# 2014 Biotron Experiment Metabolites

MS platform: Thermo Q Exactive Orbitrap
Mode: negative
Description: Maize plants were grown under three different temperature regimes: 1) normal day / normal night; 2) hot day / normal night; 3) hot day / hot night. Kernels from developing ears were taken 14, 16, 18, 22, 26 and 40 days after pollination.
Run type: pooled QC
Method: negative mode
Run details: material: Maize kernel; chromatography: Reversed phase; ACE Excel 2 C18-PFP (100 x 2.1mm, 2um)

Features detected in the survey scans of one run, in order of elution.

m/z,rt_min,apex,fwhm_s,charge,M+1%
206.9894,0.80,1.7e4,3,-,-
111.0068,0.80,1.6e4,5,-,-
134.9905,0.81,6.4e4,6,-,-
232.9741,0.81,5.1e4,5,-,-
155.0136,0.81,2.4e4,2,-,-
180.0137,0.81,1.6e4,2,-,-
202.9976,0.81,1.8e5,3,-,-
203.9972,0.81,1.7e5,3,-,-
202.0016,0.81,1.7e5,2,-,-
179.0144,0.81,1.6e5,3,-,-
205.0138,0.81,1.3e5,2,-,-
178.0184,0.81,1.2e5,3,-,-
132.9949,0.81,1.0e5,4,-,-
204.0172,0.81,1.0e5,2,-,-
104.0205,0.81,9.5e4,3,-,-
151.0226,0.81,7.0e4,3,-,-
153.0155,0.81,6.8e4,3,-,-
162.8390,0.81,6.5e4,3,-,-
160.8417,0.81,5.8e4,3,-,-
109.0084,0.81,4.9e4,7,-,-
176.0052,0.81,4.4e4,3,-,-
114.9841,0.81,4.2e4,3,-,-
246.0088,0.81,3.3e4,2,-,-
222.0254,0.81,3.2e4,2,-,-
247.0048,0.81,3.1e4,2,-,-
138.9875,0.81,2.9e4,5,-,-
178.9973,0.81,2.6e4,4,-,-
177.0219,0.81,2.3e4,3,-,-
164.8359,0.81,2.2e4,2,-,-
133.0092,0.81,2.0e4,3,-,-
195.9892,0.81,1.8e4,2,-,-
133.0132,0.81,1.8e4,5,-,-
160.9898,0.81,1.7e4,3,-,-
132.0127,0.81,1.7e4,2,-,-
248.0045,0.81,1.7e4,2,-,-
222.9843,0.81,1.7e4,3,-,-
158.0119,0.81,1.6e4,2,-,-
107.0126,0.81,1.5e4,4,-,-
204.9797,0.82,1.0e5,4,-,-
177.0016,0.82,9.0e4,3,-,-
146.9465,0.82,6.6e4,7,-,-
196.9852,0.82,6.2e4,3,-,-
152.0190,0.82,4.9e4,3,-,-
223.0215,0.82,4.0e4,2,-,-
170.9860,0.82,4.0e4,3,-,-
201.0052,0.82,3.9e4,3,-,-
150.0260,0.82,3.1e4,2,-,-
191.9461,0.82,2.6e4,4,-,-
202.9411,0.82,2.5e4,6,-,-
131.9986,0.82,2.5e4,3,-,-
135.0077,0.82,2.3e4,3,-,-
108.0119,0.82,2.2e4,4,-,-
181.0100,0.82,2.1e4,3,-,-
159.0084,0.82,1.9e4,1,-,-
151.0196,0.82,1.8e4,2,-,-
90.9807,0.82,1.7e4,3,-,-
176.0196,0.82,1.7e4,1,-,-
249.0003,0.82,1.5e4,2,-,-
146.9655,0.82,2.6e4,6,-,-
154.0176,0.82,1.6e4,6,-,-
128.9805,0.83,5.0e4,44,-,-
240.9102,0.83,3.5e4,6,-,-
322.8978,0.83,3.0e4,6,-,-
203.9831,0.83,2.7e4,5,-,-
88.9654,0.83,1.7e4,6,-,-
330.9228,0.83,1.6e4,6,-,-
91.0270,0.83,1.6e4,1,-,-
154.0145,0.83,1.5e4,10,-,-
196.9207,0.84,8.1e4,6,-,-
244.9291,0.84,2.1e4,6,-,-
276.9338,0.84,1.5e4,6,-,-
186.0017,0.85,1.8e4,7,-,-
228.9595,0.85,6.6e4,6,-,-
126.9050,0.85,4.0e4,4,-,-
264.9077,0.85,2.2e4,6,-,-
318.8700,0.85,1.9e4,3,-,-
184.9700,0.85,1.5e4,6,-,-
160.9178,0.85,1.5e4,5,-,-
306.9260,0.86,1.0e5,7,1,9
220.9390,0.86,7.7e4,2,-,-
232.9023,0.86,6.4e4,7,-,-
208.9465,0.86,5.3e4,6,-,-
90.9920,0.86,4.8e4,3,-,-
170.9214,0.86,4.6e4,7,-,-
186.9647,0.86,4.4e4,6,-,-
344.8796,0.86,2.6e4,7,-,-
254.8846,0.86,2.4e4,7,-,-
222.9472,0.86,2.3e4,6,-,-
148.9434,0.86,2.3e4,8,-,-
242.9058,0.86,2.1e4,6,-,-
134.9934,0.86,2.0e4,6,-,-
96.9597,0.87,1.3e5,2,-,-
84.9902,0.87,1.2e5,46,-,-
152.9585,0.87,6.4e4,8,-,-
256.8996,0.87,4.5e4,8,-,-
284.9170,0.87,3.0e4,6,-,-
320.9241,0.87,1.6e4,4,-,-
118.9985,0.87,1.7e5,1,-,-
111.0084,0.87,2.8e4,2,-,-
135.0301,0.88,3.8e4,3,-,-
126.8810,0.88,3.7e4,7,-,-
269.0555,0.88,6.4e4,2,-,-
197.9628,0.88,4.6e4,11,-,-
263.0385,0.88,3.4e4,1,-,-
337.0426,0.88,3.3e4,1,-,-
137.0061,0.88,3.2e4,4,-,-
387.1143,0.88,1.6e4,2,-,-
172.8676,0.89,4.2e4,8,-,-
98.9554,0.89,2.3e4,6,-,-
218.9995,0.89,2.1e4,7,-,-
196.9410,0.90,1.7e5,368,1,4
197.9397,0.90,1.7e5,8,-,-
206.9725,0.90,1.4e5,5,-,-
209.9268,0.90,4.9e4,5,-,-
123.0087,0.90,4.6e4,6,-,-
118.9926,0.90,3.7e4,9,-,-
113.0176,0.90,3.2e4,15,-,-
128.8781,0.90,2.9e4,4,-,-
246.9364,0.90,2.7e4,26,-,-
171.0023,0.90,2.2e4,8,-,-
130.9655,0.90,2.0e4,34,-,-
174.9810,0.90,1.7e4,3,-,-
275.9182,0.90,1.7e4,5,-,-
163.9414,0.90,1.5e4,3,-,-
89.0239,0.90,1.2e5,69,-,-
266.9231,0.90,1.1e5,388,-,-
170.8706,0.90,6.5e4,8,-,-
328.8935,0.90,6.0e4,6,-,-
136.8630,0.90,5.4e4,36,-,-
145.9306,0.90,4.3e4,5,-,-
182.9210,0.90,3.5e4,22,-,-
111.0086,0.90,3.5e4,5,-,-
83.0357,0.90,3.3e4,5,-,-
371.8998,0.90,3.3e4,4,-,-
233.9305,0.90,2.9e4,3,-,-
303.9134,0.90,2.7e4,3,-,-
239.9026,0.90,2.0e4,4,-,-
199.9357,0.91,1.1e5,353,-,-
99.0083,0.91,5.8e4,1,-,-
201.9322,0.91,4.1e4,128,-,-
139.0035,0.91,2.7e4,5,-,-
225.8972,0.91,2.4e4,4,-,-
182.9772,0.91,2.3e4,27,-,-
285.9083,0.91,2.0e4,6,-,-
221.9465,0.91,1.7e4,3,-,-
241.8920,0.91,1.6e4,4,-,-
307.8558,0.91,1.6e4,4,-,-
94.9946,0.91,1.6e4,12,-,-
365.8842,0.91,1.6e4,4,-,-
151.0123,0.91,1.5e4,10,-,-
98.0243,0.91,1.2e5,15,-,-
166.9077,0.91,4.1e4,28,-,-
168.9056,0.91,2.6e4,12,-,-
344.8658,0.91,2.5e4,5,-,-
282.9361,0.91,2.1e4,8,-,-
464.8689,0.91,1.8e4,22,-,-
118.9655,0.91,1.8e4,4,-,-
188.9074,0.92,6.7e4,372,-,-
396.8813,0.92,3.5e4,52,-,-
136.9096,0.93,7.7e4,52,-,-
99.0083,0.93,6.0e4,6,-,-
324.8815,0.93,1.7e4,8,-,-
275.8526,0.93,1.5e4,4,-,-
113.1101,0.93,1.5e4,23,-,-
96.9597,0.93,1.6e5,4,-,-
131.0348,0.93,2.0e4,9,-,-
336.8579,0.93,1.8e4,21,-,-
182.8962,0.94,5.8e4,32,-,-
222.9151,0.94,1.9e4,5,-,-
232.9144,0.94,1.2e5,12,-,-
154.9282,0.94,1.0e5,14,-,-
196.8940,0.94,5.8e4,289,-,-
92.9275,0.94,3.4e4,5,-,-
94.9247,0.94,2.2e4,6,-,-
154.8984,0.94,2.0e4,5,-,-
252.9028,0.94,2.0e4,10,-,-
160.9400,0.94,1.7e4,19,-,-
260.8880,0.94,1.7e4,5,-,-
197.9021,0.94,1.6e4,6,-,-
312.8846,0.94,1.5e4,5,-,-
234.9118,0.95,4.6e4,19,-,-
374.9057,0.95,4.0e4,9,-,-
118.9926,0.95,3.5e4,13,-,-
178.9032,0.95,2.2e4,25,-,-
256.9367,0.95,2.2e4,26,-,-
154.9186,0.95,1.6e4,10,-,-
298.8703,0.95,1.5e4,2,-,-
250.9154,0.95,1.5e4,3,-,-
306.9182,0.96,8.8e4,10,-,-
248.9090,0.96,8.5e4,68,-,-
260.8730,0.96,6.2e4,8,-,-
184.9156,0.96,4.4e4,12,-,-
311.9340,0.96,2.9e4,26,-,-
244.8973,0.96,2.7e4,5,-,-
234.3691,0.96,2.0e4,9,-,-
379.9214,0.96,2.0e4,11,-,-
91.0267,0.96,1.7e4,3,-,-
582.8802,0.96,1.6e4,6,-,-
180.8994,0.96,1.7e5,414,-,-
254.9262,0.96,1.7e5,32,-,-
173.0066,0.96,9.6e4,9,-,-
128.9749,0.96,8.4e4,43,-,-
117.9287,0.96,4.4e4,19,-,-
248.8868,0.96,3.6e4,29,-,-
420.9058,0.96,3.4e4,5,-,-
514.8926,0.96,3.4e4,10,-,-
186.9392,0.96,3.4e4,27,-,-
462.8780,0.96,3.3e4,20,-,-
384.8839,0.96,2.9e4,14,-,-
216.9285,0.96,2.8e4,59,-,-
113.0181,0.96,2.4e4,3,-,-
328.8608,0.96,2.1e4,5,-,-
294.8847,0.96,1.6e4,7,-,-
181.9319,0.96,1.6e4,14,-,-
126.9793,0.97,1.8e5,584,-,-
322.9134,0.97,6.8e4,12,-,-
204.9664,0.97,5.7e4,9,-,-
173.9369,0.97,5.6e4,365,-,-
368.8892,0.97,5.3e4,13,-,-
194.9666,0.97,5.2e4,12,-,-
402.8982,0.97,4.9e4,392,-,-
456.8610,0.97,3.2e4,66,-,-
156.9252,0.97,3.1e4,15,-,-
316.8744,0.97,3.0e4,24,-,-
436.8775,0.97,2.8e4,8,-,-
179.9363,0.97,2.7e4,13,-,-
112.9539,0.97,2.7e4,7,-,-
384.8619,0.97,2.5e4,8,-,-
248.8998,0.97,2.4e4,22,-,-
272.9537,0.97,2.2e4,9,-,-
90.9800,0.97,2.1e4,9,-,-
414.8896,0.97,1.8e4,8,-,-
324.9075,0.97,1.7e4,24,-,-
442.8934,0.97,1.7e4,5,-,-
332.8692,0.97,3.3e4,23,-,-
132.9462,0.97,2.4e4,11,-,-
114.9339,0.97,2.3e4,13,-,-
278.9710,0.97,2.1e4,4,-,-
438.8705,0.97,2.0e4,9,-,-
508.8756,0.97,2.0e4,14,-,-
524.8472,0.97,1.8e4,10,-,-
290.9070,0.97,1.5e4,4,-,-
226.9272,0.98,1.1e5,540,-,-
174.9339,0.98,7.5e4,31,-,-
452.9224,0.98,6.5e4,10,-,-
124.9834,0.98,6.1e4,16,-,-
150.9826,0.98,5.6e4,44,-,-
316.8960,0.98,5.6e4,19,-,-
388.8739,0.98,5.2e4,221,-,-
192.9708,0.98,2.9e4,10,-,-
520.9095,0.98,2.7e4,10,-,-
390.9007,0.98,2.5e4,10,-,-
138.9068,0.98,2.1e4,14,-,-
160.9124,0.98,2.0e4,24,-,-
470.8857,0.98,1.9e4,15,-,-
262.9539,0.98,1.5e4,10,-,-
162.9082,0.99,3.8e4,93,-,-
202.9608,0.99,3.8e4,9,-,-
210.9833,0.99,3.0e4,7,-,-
140.9861,0.99,2.8e4,8,-,-
362.8741,0.99,2.8e4,59,-,-
132.9673,0.99,2.1e4,8,-,-
488.8936,0.99,1.8e4,5,-,-
264.8812,0.99,4.4e4,83,-,-
256.9202,0.99,2.6e4,38,-,-
400.8567,0.99,1.9e4,13,-,-
158.0142,0.99,1.7e4,8,-,-
234.9768,0.99,1.5e4,7,-,-
482.8763,0.99,1.5e4,7,-,-
142.9466,1.00,3.7e4,31,-,-
244.9472,1.00,2.2e4,22,-,-
430.8609,1.00,1.9e4,15,-,-
182.9414,1.00,1.8e4,15,-,-
298.9426,1.00,1.8e4,15,-,-
247.9225,1.00,1.8e4,10,-,-
254.9407,1.00,1.6e4,9,-,-
222.9195,1.00,6.5e4,294,-,-
168.9458,1.00,3.0e4,68,-,-
194.9464,1.00,2.2e4,23,-,-
259.9185,1.00,1.8e4,10,-,-
452.8717,1.00,1.6e4,8,-,-
320.8856,1.02,1.0e5,504,-,-
370.8832,1.02,2.9e4,20,-,-
169.9453,1.02,2.7e4,31,-,-
162.8932,1.02,2.5e4,79,-,-
204.9017,1.03,5.0e4,346,-,-
334.9107,1.03,1.4e5,400,-,-
135.0298,1.03,6.4e4,8,-,-
112.9547,1.03,1.9e4,4,-,-
164.9784,1.03,1.7e4,9,-,-
332.9152,1.03,1.7e4,23,-,-
96.9597,1.05,1.6e5,6,-,-
144.9422,1.05,1.0e5,329,-,-
171.9411,1.05,8.3e4,376,-,-
99.0083,1.05,3.9e4,3,-,-
165.0403,1.05,1.7e4,5,-,-
196.8848,1.07,1.6e4,12,-,-
78.9585,1.08,4.0e4,58,-,-
115.0011,1.08,3.5e4,15,-,-
76.0115,1.08,1.5e4,15,-,-
302.8950,1.10,4.1e4,21,-,-
244.9227,1.11,1.9e4,6,-,-
242.8994,1.11,1.6e4,3,-,-
112.9545,1.11,1.8e4,4,-,-
146.9610,1.13,1.8e5,13,-,-
113.0174,1.14,2.3e4,5,-,-
302.8985,1.14,2.5e4,6,-,-
92.0066,1.15,1.5e5,24,-,-
186.9859,1.15,8.6e4,16,-,-
90.9800,1.15,2.0e4,3,-,-
113.0183,1.15,1.8e4,2,-,-
91.0273,1.15,1.5e4,3,-,-
333.9145,1.16,1.5e4,21,-,-
202.9128,1.16,1.5e4,14,-,-
149.0089,1.17,5.2e4,11,-,-
103.0033,1.17,2.6e4,20,-,-
90.9919,1.18,3.5e4,10,-,-
187.9286,1.18,1.5e4,5,-,-
113.0168,1.18,2.4e4,7,-,-
91.0258,1.18,2.0e4,8,-,-
100.0036,1.19,1.2e5,11,-,-
91.0127,1.20,2.8e4,11,-,-
89.0094,1.21,1.8e4,6,-,-
90.9929,1.23,4.6e4,7,-,-
134.9932,1.23,2.2e4,3,-,-
230.9755,1.23,1.9e4,3,-,-
197.9204,1.23,1.5e4,4,-,-
130.0145,1.24,2.4e4,18,-,-
132.8677,1.26,1.2e5,108,-,-
157.0115,1.26,5.2e4,10,-,-
100.0036,1.27,1.3e5,4,-,-
186.0017,1.27,2.2e4,46,-,-
112.9726,1.28,3.0e4,4,-,-
88.9969,1.28,2.6e4,10,-,-
88.9786,1.29,2.8e4,3,-,-
290.9068,1.30,1.5e4,5,-,-
96.9597,1.30,1.7e5,15,-,-
144.9230,1.30,6.2e4,295,-,-
89.0097,1.30,2.2e4,6,-,-
136.9323,1.30,1.8e4,16,-,-
340.8765,1.33,2.0e4,33,-,-
254.9407,1.34,1.5e4,2,-,-
220.9390,1.36,1.0e5,277,-,-
118.9926,1.36,3.7e4,17,-,-
186.9171,1.36,1.5e4,24,-,-
123.0087,1.39,2.7e4,74,-,-
252.9029,1.39,1.8e4,10,-,-
322.8717,1.40,1.7e4,2,-,-
112.9725,1.40,3.2e4,10,-,-
88.9785,1.41,3.5e4,13,-,-
113.0170,1.41,2.2e4,17,-,-
84.0085,1.41,1.7e4,15,-,-
91.0259,1.42,2.2e4,18,-,-
99.0083,1.43,4.5e4,174,-,-
194.9883,1.43,2.3e4,14,-,-
306.8982,1.43,2.2e4,11,-,-
212.9516,1.43,2.3e4,6,-,-
160.9178,1.44,1.7e4,15,-,-
219.8928,1.45,1.8e4,23,-,-
188.9715,1.46,2.6e4,6,-,-
100.0036,1.46,1.4e5,14,-,-
103.0033,1.46,3.1e4,10,-,-
127.0011,1.46,2.2e4,10,-,-
264.9352,1.46,1.7e4,12,-,-
118.0144,1.47,4.5e4,102,-,-
112.9534,1.47,2.5e4,10,-,-
129.9363,1.47,1.6e4,30,-,-
89.0094,1.48,2.7e4,7,-,-
190.8881,1.48,1.7e4,5,-,-
396.8938,1.48,1.6e4,6,-,-
138.9648,1.48,1.5e4,2,-,-
114.9339,1.48,1.5e4,12,-,-
302.8950,1.53,2.8e4,19,-,-
112.9723,1.56,3.4e4,7,-,-
159.8937,1.58,1.9e4,19,-,-
89.0097,1.58,2.4e4,13,-,-
355.8187,1.58,1.7e4,16,-,-
168.9258,1.59,1.5e4,20,-,-
113.0173,1.59,2.3e4,9,-,-
302.8965,1.62,2.8e4,20,-,-
260.8880,1.62,1.6e4,8,-,-
328.9059,1.65,1.9e4,7,-,-
164.9051,1.66,1.5e4,9,-,-
380.9034,1.67,1.5e4,4,-,-
219.8924,1.67,2.1e4,2,-,-
536.8967,1.68,1.6e4,9,-,-
134.9934,1.70,2.7e4,34,-,-
112.9544,1.70,2.1e4,11,-,-
326.8784,1.71,1.6e4,12,-,-
464.8685,1.71,1.6e4,11,-,-
100.0036,1.72,1.3e5,31,-,-
91.0127,1.75,2.8e4,10,-,-
392.8742,1.78,2.1e4,16,-,-
155.9913,1.79,2.0e4,5,-,-
264.9353,1.80,2.0e4,9,-,-
113.0180,1.81,2.0e4,4,-,-
126.9516,1.81,2.0e4,11,-,-
332.9155,1.81,1.6e4,7,-,-
112.9532,1.83,2.1e4,9,-,-
155.9774,1.83,2.0e4,7,-,-
